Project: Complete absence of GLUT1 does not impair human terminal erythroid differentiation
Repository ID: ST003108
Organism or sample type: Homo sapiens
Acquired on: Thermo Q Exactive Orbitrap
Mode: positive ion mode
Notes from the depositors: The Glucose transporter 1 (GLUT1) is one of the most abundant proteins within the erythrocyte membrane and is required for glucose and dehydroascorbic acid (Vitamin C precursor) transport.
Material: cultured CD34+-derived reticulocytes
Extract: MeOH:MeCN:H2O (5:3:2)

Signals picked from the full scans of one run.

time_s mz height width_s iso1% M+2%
38 406.6827 1.9e5 2 - -
38 258.8174 1.2e5 2 - -
38 287.9385 1.2e5 2 - -
38 753.2586 1.2e5 2 - -
38 346.7269 1.1e5 2 - -
38 390.7087 1.1e5 2 - -
38 320.7163 1.0e5 2 - -
38 438.6305 1.0e5 2 - -
38 142.0474 9.9e4 2 - -
38 362.7009 8.0e4 2 - -
38 200.8591 8.0e4 2 - -
38 348.7242 7.9e4 2 - -
38 223.9719 7.7e4 2 - -
38 540.5710 7.6e4 1 - -
38 271.9647 7.6e4 2 - -
38 292.7631 7.5e4 2 - -
38 344.7298 7.2e4 2 - -
38 434.6367 5.8e4 2 - -
38 87.0560 4.8e4 2 - -
38 263.0735 2.5e5 3 - -
38 191.1024 2.4e5 2 - -
38 214.0060 2.1e5 2 - -
38 228.8130 1.7e5 3 - -
38 369.2493 1.4e5 2 - -
38 330.7531 1.3e5 2 - -
38 303.9121 1.2e5 2 - -
38 298.8181 1.1e5 4 - -
38 229.0583 1.1e5 1 - -
38 328.7558 1.1e5 1 - -
38 492.9351 1.0e5 2 - -
38 245.9541 1.0e5 2 - -
38 402.6882 9.7e4 2 - -
38 264.9728 9.2e4 3 - -
38 460.9865 8.7e4 3 - -
38 335.0635 8.2e4 2 - -
38 372.7506 8.2e4 4 - -
38 213.0845 7.8e4 2 - -
38 173.0297 7.5e4 1 - -
38 538.5733 7.5e4 2 - -
38 468.0784 7.2e4 2 - -
38 386.7142 7.1e4 2 - -
38 322.7136 6.8e4 2 - -
38 381.0464 6.3e4 7 - -
38 276.7889 6.2e4 1 - -
38 536.9162 5.7e4 2 - -
38 463.1321 4.6e4 2 - -
39 114.0665 2.6e5 2 - -
39 133.0738 2.5e5 2 - -
39 136.0481 1.6e5 2 - -
39 154.0586 1.4e5 2 - -
39 167.0216 1.2e5 2 - -
39 370.7532 7.8e4 2 - -
39 249.1552 6.9e4 1 - -
39 189.0036 6.4e4 1 - -
39 186.1308 5.3e4 1 - -
39 279.0470 2.2e5 2 - -
39 476.9609 1.8e5 3 - -
39 296.8208 1.6e5 3 - -
39 222.8884 1.4e5 8 - -
39 178.0709 1.4e5 3 - -
39 411.2963 1.3e5 1 - -
39 253.0849 1.3e5 4 - -
39 314.7920 1.2e5 3 - -
39 182.9020 1.2e5 8 - -
39 240.8593 1.1e5 2 - -
39 478.9576 9.1e4 2 - -
39 156.0266 9.0e4 3 - -
39 245.0765 9.0e4 2 - -
39 256.8334 8.3e4 3 - -
39 534.9191 7.7e4 2 - -
39 274.8390 7.7e4 4 - -
39 328.7685 7.4e4 2 - -
39 195.0028 7.3e4 8 - -
39 354.7792 7.2e4 2 - -
39 87.0447 7.2e4 3 - -
39 270.8096 7.0e4 1 - -
39 356.7762 6.9e4 2 - -
39 430.7092 6.9e4 2 - -
39 276.8360 5.4e4 2 - -
39 280.8470 5.0e4 2 - -
39 231.9382 4.3e4 1 - -
39 80.0502 2.2e5 2 - -
39 212.8516 1.9e5 8 - -
39 205.1184 1.9e5 2 - -
39 686.0973 1.7e5 1 - -
39 254.8363 1.6e5 3 - -
39 312.7947 1.5e5 3 - -
39 138.0549 1.5e5 2 - -
39 198.8759 1.5e5 8 - -
39 100.0398 1.4e5 2 - -
39 189.1232 1.4e5 2 - -
39 99.0558 1.4e5 3 - -
39 434.9761 1.3e5 3 - -
39 542.0676 1.0e5 2 - -
39 144.0655 8.1e4 4 - -
39 330.7659 7.9e4 2 - -
39 84.0563 6.8e4 1 - -
39 186.0759 6.6e4 3 - -
39 97.0289 5.1e4 3 - -
40 101.0602 1.3e5 2 - -
